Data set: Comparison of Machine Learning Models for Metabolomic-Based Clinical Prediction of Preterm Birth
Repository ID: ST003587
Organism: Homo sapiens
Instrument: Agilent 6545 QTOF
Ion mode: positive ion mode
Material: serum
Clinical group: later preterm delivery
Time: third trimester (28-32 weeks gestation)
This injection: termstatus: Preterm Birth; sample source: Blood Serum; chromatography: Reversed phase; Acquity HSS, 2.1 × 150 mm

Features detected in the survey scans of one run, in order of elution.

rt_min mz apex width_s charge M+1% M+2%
9.22 332.278 3.1e3 3 1 17 -
9.22 462.304 1.3e3 3 1 29 -
9.22 831.415 1.0e3 3 1 37 -
9.22 297.241 7.4e2 3 - - -
9.22 287.585 6.0e2 7 - - -
9.22 242.116 4.8e3 4 2 23 -
9.22 489.241 1.5e3 3 - - -
9.22 365.170 1.0e3 5 - - -
9.22 324.141 7.7e2 3 - - -
9.22 209.189 7.7e2 4 - - -
9.22 501.197 7.1e2 3 - - -
9.23 427.267 2.4e3 3 1 24 -
9.23 797.521 2.1e3 11 1 36 -
9.23 483.225 1.5e3 4 1 24 -
9.23 135.116 1.3e3 4 - - -
9.23 253.215 1.1e3 5 - - -
9.23 257.174 8.2e2 4 - - -
9.23 353.206 6.3e2 4 - - -
9.23 175.604 6.2e2 4 - - -
9.23 360.309 6.1e2 3 - - -
9.23 931.374 5.9e2 3 - - -
9.23 410.756 2.3e3 13 2 34 -
9.23 235.167 2.1e3 7 - - -
9.23 593.366 1.8e3 13 - - -
9.23 249.145 7.5e2 5 - - -
9.23 319.186 6.8e2 4 - - -
9.23 498.189 6.6e2 3 1 47 -
9.24 407.777 9.6e2 11 - - -
9.25 315.191 6.1e2 4 - - -
9.26 73.064 8.5e2 4 - - -
9.26 511.286 2.7e3 5 1 26 -
9.26 289.236 1.5e3 4 - - -
9.26 145.122 1.2e3 4 - - -
9.26 593.869 1.1e3 12 2 42 -
9.26 568.876 7.0e2 13 2 68 -
9.27 754.498 1.2e3 12 - - -
9.27 388.743 1.9e3 11 - - -
9.28 385.764 5.9e2 11 - - -
9.28 186.185 3.6e3 4 1 11 -
9.28 571.354 2.5e3 12 1 24 -
9.28 227.200 1.3e3 4 - - -
9.30 753.495 4.2e3 10 - - -
9.30 310.200 1.3e3 4 - - -
9.30 445.198 1.1e3 15 1 26 -
9.30 388.242 4.6e3 12 1 12 -
9.30 571.856 1.4e3 13 - - -
9.30 111.116 7.1e2 5 - - -
9.31 199.169 9.0e2 4 - - -
9.31 305.207 9.0e2 4 - - -
9.31 358.257 8.0e2 5 - - -
9.31 148.580 7.8e2 3 - - -
9.31 313.200 6.7e2 4 - - -
9.31 279.098 1.9e3 4 1 25 -
9.31 295.189 1.6e3 4 1 19 -
9.31 330.225 7.4e2 4 - - -
9.31 351.155 6.0e2 4 - - -
9.32 239.161 7.3e2 4 - - -
9.34 516.304 2.2e3 5 1 27 -
9.34 266.639 2.1e3 4 2 34 -
9.34 538.349 6.0e2 10 2 64 -
9.35 549.341 3.8e3 12 2 52 -
9.35 359.218 1.5e3 5 - - -
9.35 263.199 7.0e2 3 - - -
9.36 546.863 9.9e2 12 - - -
9.36 261.182 7.3e2 4 - - -
9.37 525.352 7.6e2 12 2 34 -
9.37 365.171 1.0e3 4 - - -
9.37 704.513 6.8e2 12 - - -
9.38 354.228 8.8e2 4 - - -
9.38 547.365 6.0e2 11 - - -
9.38 511.286 2.3e3 4 1 29 -
9.38 317.208 6.0e2 5 - - -
9.39 415.210 1.6e3 5 1 29 -
9.39 353.228 1.9e3 4 - - -
9.39 366.229 1.4e3 11 - - -
9.40 466.615 6.3e2 14 - - -
9.40 481.290 6.1e2 11 3 64 -
9.41 524.850 1.3e3 11 - - -
9.42 516.335 7.1e2 10 - - -
9.42 439.262 9.1e2 5 - - -
9.42 503.339 9.0e2 12 - - -
9.42 528.331 8.4e2 13 - - -
9.43 506.318 1.2e3 11 - - -
9.43 417.247 8.2e2 6 - - -
9.43 349.197 1.4e3 5 - - -
9.43 186.185 1.0e3 4 - - -
9.44 451.939 6.5e2 13 - - -
9.44 276.195 3.8e3 3 1 21 -
9.44 329.207 1.7e3 10 1 23 -
9.44 502.837 1.7e3 12 - - -
9.45 291.155 1.4e3 4 - - -
9.46 660.487 9.3e2 10 - - -
9.46 367.207 1.2e3 5 - - -
9.47 485.145 2.4e3 3 1 17 -
9.47 281.172 9.6e2 5 - - -
9.47 478.291 8.3e2 4 - - -
9.47 259.129 6.7e2 3 - - -
9.48 472.311 1.1e3 12 - - -
9.48 325.175 7.0e2 8 - - -
9.48 513.243 6.9e2 4 - - -
9.49 337.103 2.6e3 4 1 20 -
9.51 483.804 3.8e3 11 2 33 -
9.51 387.270 1.9e3 6 1 23 -
9.51 480.824 1.9e3 12 2 51 -
9.51 666.414 9.0e2 4 2 70 -
9.51 343.223 7.1e2 5 - - -
9.52 346.132 8.8e2 4 - - -
9.52 319.224 9.5e2 7 - - -
9.52 239.127 8.3e2 3 - - -
9.52 370.111 7.6e2 3 - - -
9.53 317.171 2.6e3 4 1 21 -
9.53 622.418 3.4e3 10 1 18 -
9.53 368.114 1.1e3 4 - - -
9.53 233.151 7.5e2 6 - - -
9.54 279.156 2.6e3 9 - - -
9.54 644.903 9.8e2 12 - - -
9.54 288.632 7.0e2 5 2 54 -
9.55 283.187 1.2e3 9 - - -
9.55 504.304 9.5e2 5 - - -
9.56 616.461 1.0e3 11 1 32 -
9.56 260.638 6.0e2 6 - - -
9.57 482.322 2.2e3 5 - - -
9.57 644.401 1.4e3 14 1 35 -
9.57 209.153 6.3e2 4 - - -
9.57 458.811 2.1e3 11 - - -
9.57 357.277 1.7e3 4 1 28 -
9.57 450.297 1.1e3 13 - - -
9.58 566.319 2.1e3 5 1 30 -
9.58 619.910 8.2e2 11 2 65 -
9.58 200.200 7.9e2 5 - - -
9.59 373.197 1.6e3 5 1 25 -
9.59 291.646 1.5e3 5 2 36 -
9.59 622.389 2.2e3 12 2 68 -
9.59 459.312 9.8e2 12 2 37 -
9.60 461.790 3.9e3 11 2 31 -
9.61 347.160 9.2e2 4 - - -
9.62 168.577 1.5e3 3 - - -
9.62 257.174 6.6e2 5 - - -
9.62 341.126 6.3e2 4 - - -
9.63 347.181 1.1e3 5 - - -
9.63 899.588 9.2e2 14 1 56 -
9.63 271.136 1.0e3 6 - - -
9.63 597.897 9.5e2 12 2 67 -
9.63 189.091 7.6e2 4 - - -
9.63 245.153 7.1e2 4 - - -
9.64 547.283 3.2e3 3 1 36 -
9.64 440.279 1.1e3 11 - - -
9.64 285.101 8.0e2 4 - - -
9.64 381.199 7.5e2 2 - - -
9.64 258.144 6.4e2 3 - - -
9.64 600.375 3.7e3 10 1 25 -
9.64 855.563 2.2e3 11 1 43 -
9.64 500.273 2.1e3 3 1 26 -
9.64 313.096 1.6e3 4 - - -
9.64 439.235 1.3e3 3 1 21 -
9.64 311.125 1.3e3 4 - - -
9.64 428.284 1.0e3 9 - - -
9.64 313.120 6.7e2 3 - - -
9.65 475.226 2.3e3 2 1 24 -
9.65 367.207 1.6e3 3 - - -
9.65 258.623 1.4e3 3 2 38 -
9.65 361.233 1.0e3 3 - - -
9.65 252.126 8.3e2 4 - - -
9.65 211.100 7.9e2 3 - - -
9.65 335.218 1.4e3 4 1 29 -
9.65 339.249 6.9e2 3 - - -
9.65 250.179 6.5e2 15 - - -
9.66 448.288 1.3e3 3 1 29 -
9.66 572.435 1.1e3 10 - - -
9.66 270.623 9.0e2 3 - - -
9.67 436.798 1.9e3 11 2 47 -
9.67 431.262 6.4e2 4 - - -
9.67 524.273 1.4e3 3 - - -
9.67 485.309 1.2e3 6 - - -
9.67 503.321 7.9e2 7 - - -
9.67 423.197 7.6e2 3 - - -
9.68 578.362 4.3e3 14 2 59 -
9.68 600.877 2.0e3 12 - - -
9.68 575.884 1.3e3 12 2 65 -
9.68 500.637 6.2e2 14 - - -
9.68 293.150 1.4e3 3 - - -
9.69 334.197 3.4e3 3 - - -
9.69 294.205 9.1e2 4 - - -
9.69 579.365 1.0e3 14 - - -
9.70 627.297 3.4e3 5 - - -
9.70 287.129 1.3e3 6 - - -
9.70 621.280 1.0e3 6 1 34 -
9.70 651.426 6.7e2 4 - - -
9.71 610.307 4.4e3 5 1 21 -
9.71 604.290 1.4e3 6 - - -
9.71 798.977 1.3e3 3 2 87 -
9.71 548.297 1.2e3 4 2 56 -
9.71 558.292 1.0e3 5 - - -
9.71 303.645 9.2e2 4 2 39 -
9.71 271.657 6.7e2 6 - - -
9.72 288.632 3.0e3 6 2 35 -
9.72 801.986 2.7e3 3 2 77 -
9.72 289.630 1.2e3 5 2 35 -
9.72 550.302 9.3e2 4 2 55 -
9.72 546.794 8.9e2 4 2 92 -
